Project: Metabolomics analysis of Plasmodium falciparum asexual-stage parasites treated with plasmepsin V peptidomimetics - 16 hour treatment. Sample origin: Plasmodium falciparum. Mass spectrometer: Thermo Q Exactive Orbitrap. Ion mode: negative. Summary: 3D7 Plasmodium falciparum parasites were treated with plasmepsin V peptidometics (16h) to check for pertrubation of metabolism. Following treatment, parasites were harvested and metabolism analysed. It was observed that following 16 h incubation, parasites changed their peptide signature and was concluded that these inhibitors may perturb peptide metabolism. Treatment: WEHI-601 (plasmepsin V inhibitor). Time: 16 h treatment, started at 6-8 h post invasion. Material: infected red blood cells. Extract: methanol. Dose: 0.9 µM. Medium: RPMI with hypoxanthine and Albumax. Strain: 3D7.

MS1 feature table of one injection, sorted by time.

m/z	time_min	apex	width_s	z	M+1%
225.119	27.66	6.0e4	7	-	-
170.997	27.66	5.0e4	7	-	-
462.869	27.66	4.7e4	8	-	-
197.155	27.66	4.6e4	6	-	-
229.935	27.66	4.4e4	11	-	-
171.139	27.67	1.9e5	18	-	-
215.165	27.67	9.5e4	6	-	-
168.050	27.67	6.6e4	14	-	-
307.085	27.67	5.3e4	4	-	-
327.255	27.67	5.2e4	9	-	-
182.988	27.67	4.5e4	7	-	-
531.255	27.69	2.3e5	14	-	-
167.058	27.69	7.1e4	24	-	-
96.988	27.69	6.8e4	11	-	-
377.983	27.69	6.4e4	7	-	-
225.113	27.69	6.1e4	8	-	-
255.197	27.69	5.4e4	7	-	-
216.981	27.69	5.3e4	5	-	-
211.134	27.69	5.2e4	19	-	-
590.815	27.71	6.1e4	20	-	-
119.050	27.71	5.7e4	9	-	-
262.141	27.72	6.4e4	16	-	-
236.174	27.72	6.2e4	5	-	-
533.253	27.74	2.0e5	15	1	49
490.874	27.74	1.5e5	15	-	-
453.300	27.74	7.8e4	11	-	-
695.510	27.74	7.0e4	11	-	-
517.334	27.75	9.2e4	7	-	-
143.071	27.75	7.8e4	6	-	-
532.258	27.75	6.1e4	8	-	-
129.092	27.75	4.5e4	93	-	-
155.083	27.77	8.4e4	23	-	-
209.155	27.77	7.1e4	15	-	-
546.824	27.78	1.8e5	24	-	-
221.155	27.78	1.7e5	29	-	-
512.346	27.78	8.5e4	37	-	-
570.268	27.78	7.8e4	13	-	-
494.868	27.78	6.5e4	17	-	-
225.197	27.80	1.5e5	6	-	-
239.067	27.80	1.4e5	20	-	-
137.024	27.80	1.3e5	14	-	-
451.432	27.80	9.5e4	6	-	-
115.076	27.80	9.5e4	30	-	-
91.022	27.81	1.9e5	48	-	-
488.877	27.81	1.1e5	10	-	-
129.056	27.83	7.8e4	36	-	-
440.887	27.83	6.7e4	28	-	-
225.124	27.84	2.1e5	13	-	-
492.871	27.84	1.6e5	17	-	-
451.225	27.84	1.4e5	13	-	-
169.098	27.84	1.2e5	22	-	-
95.980	27.84	8.3e4	18	-	-
314.270	27.84	4.6e4	13	-	-
138.020	27.86	2.4e5	26	-	-
569.265	27.86	2.4e5	21	-	-
206.047	27.86	1.5e5	25	-	-
154.087	27.86	8.3e4	4	-	-
223.134	27.86	4.8e4	11	-	-
220.147	27.88	1.5e5	21	-	-
451.244	27.88	1.2e5	7	-	-
225.131	27.88	1.1e5	9	-	-
242.082	27.88	9.2e4	7	-	-
284.268	27.88	9.1e4	8	-	-
717.485	27.88	9.1e4	17	-	-
233.103	27.88	8.5e4	6	-	-
269.212	27.88	8.5e4	10	-	-
137.941	27.88	7.9e4	14	-	-
725.261	27.88	7.8e4	14	-	-
211.145	27.88	4.8e4	13	-	-
623.241	27.88	4.4e4	16	-	-
188.948	27.89	4.9e4	12	-	-
207.150	27.91	2.1e5	28	-	-
632.174	27.91	1.6e5	7	-	-
495.324	27.92	2.0e5	20	-	-
145.123	27.92	1.8e5	21	-	-
558.297	27.92	1.6e5	20	-	-
198.059	27.92	1.4e5	16	-	-
641.277	27.92	1.3e5	20	-	-
292.192	27.92	1.2e5	16	-	-
206.155	27.92	1.1e5	6	-	-
356.904	27.92	1.0e5	10	-	-
779.526	27.92	1.0e5	6	-	-
235.121	27.94	1.7e5	10	-	-
213.161	27.94	1.7e5	18	-	-
250.037	27.94	1.2e5	9	-	-
160.077	27.94	1.0e5	17	-	-
904.670	27.94	1.0e5	6	-	-
225.205	27.95	2.5e5	6	-	-
225.138	27.95	2.4e5	29	-	-
225.179	27.95	2.3e5	35	-	-
298.156	27.95	2.0e5	11	-	-
263.134	27.95	1.7e5	24	-	-
327.180	27.95	1.5e5	11	-	-
233.155	27.95	1.5e5	19	-	-
286.177	27.95	9.4e4	18	-	-
211.170	27.95	5.8e4	12	-	-
189.943	27.95	5.1e4	26	-	-
713.475	27.97	2.4e5	36	-	-
597.312	27.97	1.7e5	27	-	-
229.171	27.97	1.6e5	14	-	-
281.249	27.97	1.1e5	9	-	-
327.254	27.97	6.4e4	11	-	-
267.233	27.97	5.8e4	15	-	-
251.165	27.97	5.8e4	11	-	-
382.207	27.97	5.0e4	25	-	-
778.526	27.98	2.3e5	27	-	-
237.124	27.98	2.3e5	37	-	-
791.537	27.98	2.2e5	14	1	58
749.491	27.98	1.7e5	11	1	37
278.148	27.98	1.5e5	5	-	-
215.165	27.98	5.1e4	17	-	-
451.278	28.00	2.8e5	33	-	-
701.488	28.00	1.4e5	14	-	-
601.258	28.00	1.3e5	22	-	-
765.510	28.00	1.2e5	11	-	-
230.155	28.00	1.2e5	9	-	-
663.258	28.00	6.5e4	24	-	-
205.160	28.00	5.2e4	8	-	-
269.248	28.01	1.4e5	28	-	-
338.245	28.03	1.8e5	20	-	-
966.671	28.03	1.7e5	20	-	-
100.982	28.03	6.4e4	21	-	-
208.109	28.03	4.4e4	10	-	-
451.395	28.04	2.7e5	20	-	-
533.253	28.04	1.1e5	5	-	-
183.012	28.04	1.1e5	12	-	-
133.066	28.04	1.0e5	16	-	-
537.316	28.04	5.1e4	7	-	-
951.428	28.06	1.2e5	16	-	-
513.409	28.07	1.8e5	30	-	-
451.244	28.07	1.7e5	18	-	-
225.130	28.07	1.4e5	7	-	-
513.227	28.07	8.9e4	10	-	-
929.445	28.09	1.0e5	21	-	-
128.333	28.09	6.1e4	30	-	-
287.161	28.10	2.1e5	6	-	-
277.182	28.10	5.0e4	7	-	-
805.445	28.12	1.9e5	25	1	31
134.047	28.12	1.8e5	31	-	-
487.270	28.12	6.7e4	7	-	-
497.306	28.12	6.2e4	6	-	-
297.280	28.12	4.6e4	8	-	-
309.174	28.14	1.9e5	16	-	-
513.831	28.14	1.8e5	7	-	-
241.072	28.14	1.7e5	6	-	-
265.148	28.15	2.3e5	11	-	-
225.202	28.15	2.1e5	5	-	-
232.044	28.15	2.0e5	17	-	-
451.225	28.15	1.5e5	18	-	-
846.467	28.15	1.4e5	24	-	-
313.164	28.15	1.3e5	10	-	-
271.228	28.15	1.2e5	17	-	-
353.200	28.15	1.2e5	26	-	-
112.833	28.15	1.2e5	32	-	-
257.212	28.15	1.1e5	22	-	-
233.103	28.15	6.4e4	13	-	-
513.204	28.15	5.5e4	13	-	-
143.071	28.15	4.6e4	9	-	-
241.217	28.17	2.0e5	33	-	-
123.902	28.17	2.0e5	40	-	-
517.274	28.17	1.9e5	25	-	-
823.481	28.17	1.8e5	12	-	-
281.249	28.17	1.3e5	13	-	-
101.061	28.17	1.1e5	5	-	-
904.672	28.17	6.0e4	8	-	-
496.302	28.18	2.5e5	22	-	-
965.668	28.18	2.3e5	25	-	-
248.582	28.18	1.6e5	5	-	-
311.259	28.18	1.2e5	7	-	-
482.330	28.20	1.5e5	16	-	-
253.217	28.20	1.2e5	27	-	-
750.494	28.20	1.1e5	6	-	-
784.468	28.21	2.0e5	24	-	-
721.463	28.21	1.5e5	8	-	-
623.240	28.21	1.0e5	19	-	-
267.233	28.21	5.3e4	12	-	-
220.147	28.21	4.9e4	20	-	-
219.176	28.21	4.4e4	12	-	-
619.295	28.23	2.0e5	29	-	-
903.666	28.23	1.7e5	13	-	-
663.259	28.23	1.2e5	9	-	-
806.449	28.23	6.3e4	10	-	-
889.428	28.23	5.2e4	12	-	-
125.900	28.24	1.5e5	16	-	-
481.332	28.24	1.2e5	8	-	-
533.253	28.24	1.1e5	8	-	-
792.542	28.24	6.0e4	6	-	-
122.963	28.24	4.6e4	11	-	-
451.433	28.26	1.9e5	8	-	-
867.447	28.26	1.2e5	9	-	-
215.165	28.26	5.5e4	6	-	-
286.177	28.26	4.5e4	6	-	-
241.072	28.27	1.1e5	6	-	-
199.007	28.27	4.9e4	9	-	-
904.670	28.29	7.8e4	6	-	-
225.197	28.30	2.1e5	8	-	-
570.268	28.30	1.2e5	8	-	-
951.431	28.32	9.1e4	9	-	-
137.941	28.33	1.0e5	12	-	-
143.071	28.35	6.0e4	5	-	-
